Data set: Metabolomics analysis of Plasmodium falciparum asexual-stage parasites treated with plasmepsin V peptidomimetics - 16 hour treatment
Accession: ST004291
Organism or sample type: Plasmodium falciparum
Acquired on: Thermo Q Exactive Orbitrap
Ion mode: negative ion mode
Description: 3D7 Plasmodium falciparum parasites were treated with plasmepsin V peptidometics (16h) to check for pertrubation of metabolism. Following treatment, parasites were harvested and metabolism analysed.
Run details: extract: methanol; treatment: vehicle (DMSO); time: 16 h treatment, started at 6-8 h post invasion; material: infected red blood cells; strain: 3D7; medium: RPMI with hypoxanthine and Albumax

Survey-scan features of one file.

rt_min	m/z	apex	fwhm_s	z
2.32	100.986	8.5e6	21	-
3.11	100.986	8.8e6	76	-
3.54	515.331	3.9e5	8	-
3.56	332.174	7.1e5	12	2
3.57	795.519	8.1e5	11	-
3.59	747.519	2.8e6	13	-
3.59	773.536	2.4e6	13	1
3.59	775.550	2.0e6	14	-
3.59	771.520	1.2e6	14	1
3.59	745.505	8.2e5	12	-
3.59	854.496	5.8e5	14	1
3.59	942.510	4.0e5	14	1
3.60	417.768	2.2e6	13	2
3.60	769.504	8.4e5	13	1
3.60	796.517	7.5e5	15	-
3.60	797.530	7.0e5	14	1
3.60	911.566	6.2e5	10	-
3.60	940.493	3.7e5	14	1
3.62	723.499	1.5e6	14	1
3.62	916.495	1.3e6	14	1
3.62	403.753	1.1e6	13	2
3.62	860.543	1.0e6	13	-
3.62	90.058	6.5e5	6	-
3.62	884.539	4.5e5	14	-
3.64	834.530	1.2e7	12	1
3.64	404.761	9.0e6	11	2
3.64	416.761	2.1e6	12	2
3.64	465.304	2.1e6	13	1
3.64	673.483	2.0e6	14	1
3.64	858.528	1.9e6	15	1
3.64	782.499	1.7e6	13	1
3.64	784.516	1.7e6	13	1
3.64	856.513	1.6e6	14	-
3.64	857.519	1.5e6	15	-
3.64	806.498	1.0e6	11	1
3.64	701.513	8.9e5	13	1
3.64	824.550	8.3e5	11	1
3.64	695.468	6.9e5	12	1
3.64	697.482	6.8e5	12	-
3.64	740.501	6.4e5	11	-
3.64	92.728	5.9e5	12	-
3.64	746.508	5.2e5	18	-
3.64	938.477	5.0e5	15	-
3.65	810.531	4.4e7	12	1
3.65	836.547	1.3e7	12	1
3.65	788.546	9.3e6	12	1
3.65	808.515	6.5e6	13	1
3.65	838.561	6.1e6	11	1
3.65	786.531	6.0e6	12	1
3.65	832.513	5.6e6	14	1
3.65	885.552	3.8e6	12	1
3.65	760.516	3.2e6	11	1
3.65	90.061	2.3e6	12	-
3.65	393.769	2.1e6	10	2
3.65	671.467	1.2e6	14	1
3.65	418.776	1.2e6	11	2
3.65	90.173	1.2e6	12	-
3.65	699.498	1.1e6	12	1
3.65	392.761	1.1e6	11	2
3.65	791.543	6.7e5	13	-
3.65	360.237	6.5e5	12	-
3.65	379.753	6.5e5	9	2
3.65	749.525	6.0e5	12	-
3.65	92.952	5.6e5	10	-
3.65	777.517	5.3e5	5	1
3.65	918.505	4.1e5	12	-
3.67	863.568	2.4e6	10	1
3.67	861.551	1.5e6	13	1
3.67	830.498	1.2e6	13	1
3.67	758.501	6.3e5	9	1
3.67	721.483	5.2e5	14	-
3.67	87.619	4.4e5	9	-
3.67	183.012	3.8e5	12	-
3.68	325.184	1.2e7	13	1
3.68	405.766	2.0e6	11	2
3.68	776.559	9.3e5	30	-
3.68	883.537	8.5e5	12	-
3.68	698.487	4.3e5	10	-
3.70	339.200	8.9e6	14	1
3.70	763.508	7.1e5	14	-
3.71	311.169	1.3e7	13	1
3.71	373.169	4.5e5	5	-
3.73	265.148	6.1e6	11	1
3.73	762.512	7.5e5	29	-
3.74	297.153	3.4e6	14	1
3.74	311.296	2.1e6	21	1
3.76	100.986	6.4e6	10	-
3.76	329.249	8.6e5	13	-
3.76	283.206	3.8e5	9	-
3.77	645.603	6.6e5	9	-
3.77	537.508	3.9e5	17	-
3.79	283.264	8.2e7	18	1
3.79	281.249	1.7e7	17	1
3.79	751.550	8.8e5	30	-
3.79	305.249	6.1e5	16	-
3.79	255.088	4.0e5	12	-
3.80	253.217	1.2e6	16	1
3.80	644.599	9.0e5	14	-
3.82	255.233	7.7e7	16	1
3.82	269.248	2.5e6	18	1
3.82	766.540	1.6e6	30	1
3.82	748.529	1.5e6	34	-
3.82	303.233	1.1e6	17	1
3.82	277.217	9.7e5	13	1
3.82	536.505	9.3e5	18	-
3.82	622.338	5.3e5	17	1
3.82	297.244	4.7e5	16	-
3.82	249.079	4.3e5	8	-
3.83	100.986	6.8e6	5	-
3.83	248.080	3.9e6	16	2
3.83	279.233	3.5e6	16	1
3.83	764.522	2.2e6	21	-
3.83	750.547	2.0e6	29	-
3.83	843.562	6.3e5	29	-
3.83	752.558	5.1e5	27	-
3.83	778.579	4.7e5	30	-
3.83	743.544	4.7e5	33	-
3.85	227.202	2.8e6	12	-
3.85	738.509	2.1e6	31	-
3.85	646.614	8.9e5	19	-
3.85	255.261	6.3e5	11	-
3.85	845.576	5.7e5	23	-
3.85	868.573	5.5e5	26	1
3.85	283.297	5.3e5	15	-
3.85	267.233	5.2e5	18	-
3.85	301.217	3.9e5	20	-
3.86	821.576	2.5e6	31	-
3.86	241.217	1.3e6	15	1
3.86	241.072	7.6e5	16	-
3.86	768.552	4.3e5	21	-
3.88	846.588	1.5e6	31	1
3.88	742.540	1.3e6	30	-
3.88	842.559	1.0e6	28	-
3.88	765.526	1.0e6	20	-
3.88	792.547	6.8e5	33	1
3.88	741.527	5.3e5	28	-
3.88	795.563	4.5e5	31	-
3.89	722.515	8.9e5	29	-
3.89	239.129	6.8e5	12	1
3.89	736.490	5.3e5	26	1
3.89	647.618	4.2e5	19	-
3.91	820.572	5.2e6	32	-
3.91	744.555	6.0e5	30	-
3.91	228.205	4.9e5	11	-
3.93	293.176	8.9e6	12	1
3.93	818.557	3.5e6	30	1
3.93	716.525	2.9e6	31	1
3.93	714.512	1.3e6	31	1
3.93	844.573	1.2e6	30	-
3.93	794.558	1.1e6	24	-
3.93	870.589	6.0e5	27	-
3.93	236.105	5.1e5	10	-
3.93	905.560	4.3e5	29	1
3.93	221.155	3.9e5	17	1
3.94	199.170	2.4e6	13	-
3.94	740.522	1.2e6	32	-
3.94	848.603	1.1e6	28	1
3.97	902.540	5.1e5	27	-
3.99	822.581	8.6e5	29	-
4.02	185.155	4.5e5	16	-
4.03	171.139	1.8e6	18	1
4.06	904.555	7.0e5	35	-
4.08	336.327	9.9e5	33	1
4.08	873.674	9.1e5	38	-
4.11	209.118	5.6e5	22	-
4.12	157.123	2.0e7	10	1
4.16	763.565	1.9e6	31	1
4.16	205.160	1.1e6	28	-
4.17	874.678	4.3e5	42	-
4.22	735.531	4.7e5	23	-
4.25	155.108	5.3e5	30	-
4.25	177.092	3.9e5	49	-
4.26	143.108	7.8e6	17	1
4.29	488.359	5.8e5	19	-
4.29	173.118	4.0e5	10	-
4.33	500.278	9.4e5	16	1
4.33	486.344	9.0e5	19	1
4.34	584.357	3.2e6	18	1
4.34	208.062	3.2e6	9	1
4.34	582.342	1.2e6	16	1
4.34	224.093	1.0e6	10	1
4.34	164.072	4.6e5	8	-
4.34	668.340	4.3e5	16	1
4.34	141.092	3.9e5	23	-
4.36	284.114	4.8e5	8	-
4.37	478.294	5.8e5	15	1
4.37	580.326	4.7e5	15	-
4.37	570.332	3.9e5	18	1
4.39	460.328	7.4e5	17	1
4.39	242.176	5.5e5	8	1
4.40	391.285	7.4e5	10	1
4.40	448.307	4.4e5	10	1
4.43	556.326	3.1e6	15	1
4.46	331.130	5.1e5	9	1
4.46	452.281	4.7e5	13	1
4.48	129.092	4.4e6	6	1
4.48	313.119	2.4e6	9	1
4.49	255.114	8.8e5	8	1
4.49	268.083	4.8e5	7	1
4.56	187.134	4.0e5	7	-
